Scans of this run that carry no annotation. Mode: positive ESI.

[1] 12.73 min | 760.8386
158.961 233
216.917 339
226.952 999
228.956 272
242.921 153
268.940 144
268.970 197
270.987 136
294.945 250
336.928 155
352.892 247
354.901 142
362.922 147
379.906 155
420.881 266
430.905 191
434.891 130
450.108 200
488.874 175
540.912 153
570.875 166
572.846 147

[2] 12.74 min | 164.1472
92.049 36
95.071 43
106.062 70
107.077 90
117.066 56
118.062 38
119.061 52
120.081 293
121.069 34
121.094 52
121.883 35
122.079 43
123.089 38
130.062 37
132.085 55
133.082 38
134.097 675
135.064 50
135.104 999
136.108 152
148.113 277
149.119 221

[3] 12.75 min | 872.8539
113.065 180
142.973 159
158.964 163
226.955 999
265.971 163
336.939 237
362.925 301
430.912 471
431.920 186
464.952 173
474.935 149
498.900 359
500.904 156
528.891 190
556.878 264
567.922 169
602.882 166
634.861 166
635.897 163
666.907 156
702.862 213
770.859 362

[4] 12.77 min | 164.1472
91.056 50
106.065 97
107.074 51
108.070 49
118.062 64
119.061 50
120.082 207
121.087 81
122.098 107
132.079 57
133.073 72
134.098 531
135.105 999
135.146 60
136.110 237
136.133 63
148.113 289
149.121 237
150.123 145
151.091 50
162.123 57
164.145 191

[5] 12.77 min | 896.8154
158.969 241
226.954 999
294.939 435
307.236 166
352.909 214
362.927 279
364.923 166
378.905 177
404.936 221
420.887 320
422.872 173
422.952 207
488.881 248
540.895 320
556.873 272
557.864 173
566.892 279
625.130 197
661.766 320
744.854 170
770.869 170
829.807 166

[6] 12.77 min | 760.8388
158.959 344
226.953 999
243.956 175
252.133 172
268.954 208
270.982 202
277.123 195
284.908 192
294.932 172
352.870 218
353.087 172
354.902 311
362.931 377
369.201 202
404.929 215
420.887 225
421.903 278
430.922 291
472.899 268
498.924 202
502.880 208
757.553 208

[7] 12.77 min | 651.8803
106.954 170
135.004 161
158.968 278
163.145 159
197.971 167
200.954 195
226.953 999
242.923 359
243.945 292
244.975 250
265.969 156
270.986 164
283.095 153
309.991 181
327.225 153
336.935 306
353.921 156
362.929 159
378.905 175
385.183 178
608.311 147
648.573 156

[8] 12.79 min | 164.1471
93.073 51
105.070 49
107.071 58
118.062 110
120.080 261
121.089 68
122.096 58
131.072 86
134.096 694
135.104 999
136.084 81
136.106 150
136.135 57
147.988 58
148.113 51
149.120 203
150.124 63
164.147 195

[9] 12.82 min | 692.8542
132.985 144
158.964 292
200.953 224
216.925 483
226.954 999
227.956 177
265.958 248
270.986 168
294.999 174
307.126 139
336.048 183
366.999 162
420.867 195
422.895 177
434.887 150
472.913 318
474.905 141
662.848 171
689.152 177
689.927 153
690.153 159
691.199 212

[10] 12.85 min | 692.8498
158.967 319
174.127 152
200.951 170
216.920 479
218.924 139
226.952 999
227.955 167
290.952 125
294.954 146
352.898 301
362.923 280
401.939 133
404.906 167
430.910 230
474.898 157
498.896 139
498.928 128
502.856 136
558.861 136
638.843 146
690.164 183
691.139 246

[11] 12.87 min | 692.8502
127.041 113
158.959 144
200.950 95
216.924 139
218.919 102
226.953 999
268.944 97
270.982 81
284.989 77
285.913 100
336.231 108
336.922 80
353.894 81
362.923 97
366.914 78
404.926 83
430.914 92
472.901 152
473.904 94
502.882 88
620.835 92
690.171 77

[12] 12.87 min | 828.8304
135.117 147
200.951 217
226.952 999
241.082 166
243.946 150
270.984 316
284.905 144
294.940 596
352.904 333
354.905 296
362.920 339
410.851 169
420.884 604
422.902 183
430.924 231
543.018 150
558.872 166
566.882 220
608.888 158
614.859 147
616.800 186
686.462 155

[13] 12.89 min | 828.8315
158.963 203
200.953 189
216.926 182
226.951 999
285.004 175
336.927 321
352.898 344
354.895 226
362.924 375
389.994 179
420.882 341
421.914 196
422.892 283
430.911 442
437.212 182
452.393 199
473.907 209
502.400 179
540.876 179
556.847 327
591.484 186
666.832 179

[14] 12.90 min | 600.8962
135.005 132
158.962 660
162.020 140
172.123 114
200.951 168
208.943 106
225.106 106
226.951 999
226.991 101
242.928 140
270.975 91
294.934 259
298.918 91
366.891 132
379.936 106
414.264 106
430.922 122
431.910 91
434.897 116
532.364 122
598.301 122
598.498 106

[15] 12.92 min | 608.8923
129.984 198
158.963 203
200.953 675
226.951 484
243.945 155
251.091 129
265.965 221
269.957 160
269.990 119
270.978 134
336.925 999
338.964 170
362.930 200
401.941 145
404.902 292
406.968 165
430.909 129
447.887 157
472.898 167
473.930 140
474.927 145
606.401 137

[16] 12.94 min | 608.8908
104.999 100
158.959 133
200.953 671
226.953 458
265.963 155
268.952 102
270.979 324
336.928 999
337.015 115
338.969 102
378.882 102
379.913 125
404.917 555
405.935 111
413.269 129
447.923 119
470.106 117
472.898 153
498.914 125
544.302 143
566.897 109
606.406 113

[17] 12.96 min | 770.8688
150.123 40
158.966 160
226.951 999
227.956 66
294.940 224
295.948 50
316.972 40
362.926 775
363.937 81
364.924 40
430.914 399
431.064 41
431.913 50
436.959 48
498.899 183
499.894 41
507.212 41
533.426 49
568.884 50
634.883 41
642.823 38
770.862 56

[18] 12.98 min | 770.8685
158.966 121
195.099 31
226.950 999
227.961 34
249.166 36
256.957 32
265.968 32
294.938 184
305.182 35
339.130 31
362.925 764
363.935 59
374.236 33
430.914 486
431.914 39
472.895 37
498.899 83
519.971 32
566.885 70
633.882 36
634.880 55
701.379 36

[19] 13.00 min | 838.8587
158.966 84
174.082 52
200.957 58
226.951 657
228.958 46
265.970 55
294.939 182
362.927 514
363.933 150
378.196 54
430.915 999
431.918 199
432.916 80
437.182 51
498.902 365
566.893 186
613.771 49
634.875 64
702.861 48
720.128 53
770.851 53
835.818 46

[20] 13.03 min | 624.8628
90.982 170
123.041 122
135.003 106
158.964 511
200.952 234
213.071 146
216.925 378
218.919 367
226.951 999
276.931 135
282.770 141
284.899 155
286.911 183
294.943 137
298.909 108
336.917 183
352.887 137
362.935 126
430.905 110
434.901 117
534.142 119
571.876 119

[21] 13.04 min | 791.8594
158.965 436
226.952 999
270.976 169
294.939 337
362.929 277
421.231 191
430.900 223
431.902 172
433.931 159
472.905 207
474.932 169
498.893 197
499.913 150
517.196 153
537.916 169
540.901 210
541.156 162
610.938 150
702.864 229
734.839 191
746.859 185
788.386 223

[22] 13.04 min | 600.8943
129.982 104
158.964 118
200.948 140
226.950 999
227.949 129
294.942 178
317.216 91
327.016 91
328.916 99
362.827 109
362.927 328
363.932 122
395.975 95
430.914 325
434.889 138
436.896 136
463.281 111
463.341 104
498.909 161
542.866 99
567.909 133
570.359 95

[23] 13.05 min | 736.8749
158.963 254
190.930 138
226.954 974
239.114 131
257.967 138
276.932 148
294.934 190
326.921 145
327.900 158
336.933 133
362.929 999
422.292 143
430.913 294
430.965 138
462.200 145
465.230 131
498.907 363
566.874 158
566.910 168
598.856 138
702.858 212
704.868 138

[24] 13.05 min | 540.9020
78.993 70
117.086 68
158.967 231
171.068 64
174.936 59
174.956 97
200.953 999
200.989 78
226.957 112
239.135 67
242.943 68
251.112 71
268.929 63
268.951 59
294.941 71
362.933 72
367.217 86
407.311 72
434.862 59
443.185 78
470.832 75
538.322 86

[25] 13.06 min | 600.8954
90.975 171
158.965 276
226.952 999
259.910 83
270.980 85
294.939 85
295.946 86
326.894 77
328.888 93
362.928 478
364.949 104
382.311 86
395.094 88
430.917 494
431.916 185
438.192 89
463.193 86
503.790 91
549.165 94
561.556 85
566.900 104
598.861 102

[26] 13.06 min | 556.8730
91.978 157
139.078 106
158.964 290
200.953 399
201.956 116
208.886 172
216.922 418
217.105 113
218.923 121
226.952 999
233.111 113
270.921 118
270.967 143
277.207 113
298.920 175
299.924 140
311.294 133
327.144 128
336.926 258
402.187 145
427.226 108
555.284 157

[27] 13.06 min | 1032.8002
158.962 204
226.950 999
242.924 117
362.922 250
498.916 173
556.861 121
566.891 117
608.874 144
611.044 125
625.892 196
634.887 164
674.897 133
689.064 131
692.848 154
702.855 133
703.875 123
760.832 129
762.801 127
840.787 127
876.646 112
911.864 117
1017.823 127

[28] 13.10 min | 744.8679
134.991 72
139.065 82
158.950 151
200.936 385
201.951 92
202.942 81
226.935 369
242.910 76
265.946 71
270.956 81
294.919 69
300.891 82
313.116 88
336.902 999
337.914 109
404.884 503
430.876 176
447.864 77
472.872 90
540.851 142
634.817 106
650.808 104

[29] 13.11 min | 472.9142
107.962 141
125.009 117
135.012 129
158.950 243
164.921 117
186.104 126
200.030 119
200.218 122
200.937 999
202.972 117
226.932 167
228.940 153
240.121 110
242.923 102
275.178 148
277.106 105
312.845 110
332.856 105
340.884 102
442.230 105
471.273 145
471.299 122

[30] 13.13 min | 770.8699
158.952 168
226.934 999
227.938 49
228.937 33
294.918 150
362.900 513
363.903 62
430.882 402
431.887 49
498.857 75
566.844 59
634.829 57

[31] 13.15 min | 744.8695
90.979 118
158.962 380
200.953 842
223.092 130
226.951 621
265.965 126
270.979 120
336.928 999
337.929 124
339.045 138
340.909 120
378.922 136
381.291 120
404.912 600
434.895 122
472.905 415
472.979 136
540.891 122
566.882 169
567.863 167
582.877 178
608.875 163

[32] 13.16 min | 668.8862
158.962 178
200.961 98
226.952 999
227.954 68
234.882 67
258.897 66
294.942 209
362.930 332
376.974 67
378.916 67
394.883 83
404.917 83
408.919 74
430.043 68
430.913 448
432.916 62
442.853 93
498.900 155
499.919 85
540.884 74
566.891 314
634.879 92

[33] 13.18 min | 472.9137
135.004 105
140.063 142
158.965 257
174.951 262
179.035 144
181.086 113
198.954 142
200.953 999
201.950 147
218.895 136
226.953 160
275.120 107
280.884 107
283.127 136
288.216 107
292.894 136
294.931 107
304.915 121
310.934 144
334.878 131
338.025 121
358.830 194

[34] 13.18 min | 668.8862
158.966 141
203.823 84
226.952 999
227.950 90
242.933 93
309.152 85
327.915 85
336.933 135
362.932 231
382.284 96
394.887 104
398.903 190
430.917 301
432.920 87
447.797 84
466.898 84
492.896 90
498.903 342
530.903 96
566.898 272
602.857 101
634.877 129

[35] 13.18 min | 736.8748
158.966 243
226.952 999
240.899 124
294.940 199
330.931 150
336.919 124
362.928 227
363.931 171
398.904 134
424.906 132
430.914 295
431.915 223
466.889 287
498.906 191
534.873 357
538.902 122
566.889 203
602.860 140
691.423 120
696.829 177
702.861 277
722.816 128

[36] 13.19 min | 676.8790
158.964 224
198.928 65
200.952 999
226.952 377
242.924 64
243.947 59
268.936 118
310.926 98
336.928 428
339.068 75
356.852 67
402.880 70
403.896 58
404.917 218
444.878 81
446.926 78
470.835 61
498.911 58
514.895 61
524.925 79
582.887 88
675.278 62

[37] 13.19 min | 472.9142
90.979 85
107.972 120
112.961 105
135.022 105
140.063 118
140.952 105
158.963 167
174.950 136
177.011 85
194.935 123
200.951 999
220.937 94
226.949 94
242.941 83
260.886 92
269.991 116
292.900 136
293.145 116
306.884 103
344.110 88
378.917 125
430.840 83

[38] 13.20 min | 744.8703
90.981 194
158.965 355
200.956 436
202.963 298
226.951 999
266.912 163
283.119 166
288.915 231
294.925 166
311.138 152
336.927 971
352.134 194
362.929 200
363.924 183
378.982 208
404.918 481
472.899 270
514.894 290
522.088 155
582.881 163
608.880 180
735.921 189

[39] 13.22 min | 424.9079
140.075 131
168.934 109
210.910 116
220.936 999
221.108 96
224.871 109
224.915 116
234.897 136
237.117 99
238.948 104
240.889 158
250.112 143
250.941 141
258.887 123
279.118 173
287.081 101
288.918 126
298.914 143
313.149 136
324.123 109
376.893 116
423.195 96

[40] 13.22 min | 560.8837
158.969 115
220.934 391
226.946 224
227.991 68
246.939 75
282.888 141
287.195 65
288.922 999
289.903 98
289.927 71
298.913 77
300.927 72
310.878 68
336.930 95
341.163 72
352.920 68
400.849 76
416.877 68
454.839 77
462.847 65
492.846 76
510.061 95

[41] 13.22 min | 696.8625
96.921 96
200.954 108
220.934 121
226.953 375
237.111 96
242.944 108
243.935 114
246.948 140
288.857 94
288.919 999
289.929 103
290.922 94
356.907 164
376.854 123
395.944 103
421.906 123
424.896 194
489.892 108
492.890 121
548.860 94
580.821 105
660.793 101

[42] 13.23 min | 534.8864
158.962 110
194.931 245
195.950 122
212.948 102
220.934 241
226.951 369
262.923 999
278.921 102
288.917 98
304.916 112
318.888 108
324.883 106
328.884 118
330.906 96
330.937 106
332.910 102
336.890 165
339.049 124
372.882 98
394.881 108
400.896 110
533.301 98

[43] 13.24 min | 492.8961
120.984 106
158.964 225
200.949 112
220.936 999
221.070 108
222.942 117
226.952 138
243.920 123
252.909 121
262.926 108
288.922 350
302.899 127
312.872 117
333.157 106
353.870 148
373.906 115
378.131 119
378.863 129
380.845 121
410.858 121
475.242 100
491.355 125

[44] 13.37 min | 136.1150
91.051 143
106.064 104
107.070 175
110.058 155
116.934 133
117.071 124
118.049 75
118.072 102
118.909 124
119.074 97
120.081 507
121.088 999
122.092 153
134.095 327
136.111 257

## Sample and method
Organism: Acropora yongei
MS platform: maXis
This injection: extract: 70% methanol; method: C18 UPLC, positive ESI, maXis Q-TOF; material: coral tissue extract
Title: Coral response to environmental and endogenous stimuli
